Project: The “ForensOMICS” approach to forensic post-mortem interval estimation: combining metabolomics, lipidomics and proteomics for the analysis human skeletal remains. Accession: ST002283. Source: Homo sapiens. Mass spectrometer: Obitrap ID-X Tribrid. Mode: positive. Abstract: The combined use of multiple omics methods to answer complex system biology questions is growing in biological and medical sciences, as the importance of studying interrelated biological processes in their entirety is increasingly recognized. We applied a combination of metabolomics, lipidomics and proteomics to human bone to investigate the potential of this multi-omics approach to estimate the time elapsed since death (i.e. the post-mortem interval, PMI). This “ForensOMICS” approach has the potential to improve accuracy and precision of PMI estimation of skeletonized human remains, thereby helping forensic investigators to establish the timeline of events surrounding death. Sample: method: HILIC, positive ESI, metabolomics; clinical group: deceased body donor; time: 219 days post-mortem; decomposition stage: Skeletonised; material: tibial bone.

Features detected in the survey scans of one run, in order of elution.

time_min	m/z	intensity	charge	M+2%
10.17	257.9925	1.9e5	-	-
10.17	325.9796	1.8e5	-	-
10.17	370.0564	1.5e5	-	-
10.17	541.1585	1.3e5	-	-
10.17	451.0778	9.9e4	-	-
10.17	438.0433	9.4e4	1	-
10.17	159.6426	9.3e4	-	-
10.17	243.0280	8.7e4	-	-
10.17	158.5124	8.6e4	-	-
10.17	563.1405	8.0e4	-	-
10.17	383.0908	7.9e4	-	-
10.17	265.0098	7.1e4	-	-
10.17	528.1246	6.3e4	-	-
10.17	401.0972	6.3e4	-	-
10.17	419.0671	6.0e4	-	-
10.17	217.1287	5.5e4	-	-
10.17	397.0851	5.4e4	-	-
10.17	535.1419	5.4e4	-	-
10.17	423.0790	5.3e4	-	-
10.17	513.1595	5.1e4	-	-
10.17	550.1062	4.8e4	-	-
10.17	475.1006	4.6e4	-	-
10.17	460.0255	4.4e4	-	-
10.17	528.0118	4.4e4	-	-
10.17	445.0605	4.2e4	-	-
10.18	197.0316	2.4e5	-	-
10.18	160.0829	1.2e5	-	-
10.18	508.3243	4.7e4	-	-
10.18	665.9189	4.6e4	-	-
10.18	539.0477	4.5e4	3	-
10.18	469.2500	4.2e4	-	-
10.18	182.0548	4.0e4	-	-
10.19	725.5185	2.8e5	1	-
10.19	476.3055	2.1e5	-	-
10.19	520.3313	2.0e5	-	-
10.19	747.5319	1.8e5	-	-
10.19	667.4770	1.5e5	-	-
10.19	557.4111	1.3e5	-	-
10.19	711.5028	1.3e5	-	-
10.19	173.4600	1.2e5	-	-
10.19	733.5155	1.2e5	-	-
10.19	579.9262	1.2e5	-	-
10.19	652.4094	9.0e4	-	-
10.19	696.4357	8.2e4	-	-
10.19	621.3905	8.0e4	-	-
10.19	638.4694	7.1e4	-	-
10.19	792.5607	7.0e4	-	-
10.19	687.4300	6.9e4	2	-
10.19	460.3108	6.5e4	-	-
10.19	731.9582	6.5e4	-	-
10.19	857.5962	6.3e4	2	-
10.19	393.2089	6.1e4	-	-
10.19	305.1561	6.0e4	-	-
10.19	602.4405	5.6e4	-	-
10.19	592.7520	5.5e4	-	-
10.19	841.5204	5.5e4	-	-
10.19	740.4616	5.3e4	-	-
10.19	646.4667	5.2e4	-	-
10.19	332.9972	5.2e4	-	-
10.19	523.3341	5.2e4	-	-
10.19	565.3602	5.1e4	-	-
10.19	799.5552	4.8e4	-	-
10.19	753.9709	4.8e4	-	-
10.19	797.4954	4.6e4	-	-
10.19	437.2347	4.5e4	-	-
10.19	816.6379	4.3e4	-	-
10.19	843.5812	4.2e4	-	-
10.19	550.4170	4.1e4	-	-
10.19	822.0687	3.6e4	-	-
10.20	709.4431	6.1e4	-	-
10.20	553.7232	3.8e4	-	-
10.21	577.7419	5.7e4	-	-
10.21	563.0669	5.7e4	-	-
10.21	493.9833	5.4e4	-	-
10.21	538.0092	4.2e4	3	-
10.23	173.0915	5.1e4	-	-
10.24	401.2612	5.3e4	-	-
10.25	301.1496	1.2e5	-	-
10.25	229.1175	1.0e5	-	-
10.25	219.0708	5.7e4	-	-
10.25	197.0890	5.0e4	-	-
10.26	175.1071	2.0e5	1	-
10.26	643.9056	4.3e4	-	-
10.26	860.6639	4.2e4	-	-
10.26	609.3861	3.8e4	-	-
10.27	226.9508	2.4e5	-	-
10.27	125.9858	2.1e5	-	-
10.27	356.9087	6.5e4	-	-
10.27	244.0841	3.9e4	-	-
10.27	580.4279	3.7e4	-	-
10.27	728.5864	3.7e4	-	-
10.29	430.9129	4.3e4	-	-
10.31	901.6225	3.7e4	-	-
10.34	145.0967	2.6e5	-	-
10.34	704.0072	1.8e5	-	-
10.34	416.2848	7.4e4	1	-
10.34	216.9220	6.8e4	-	-
10.34	240.1798	6.6e4	-	-
10.34	173.4610	6.5e4	-	-
10.34	423.2744	5.6e4	-	-
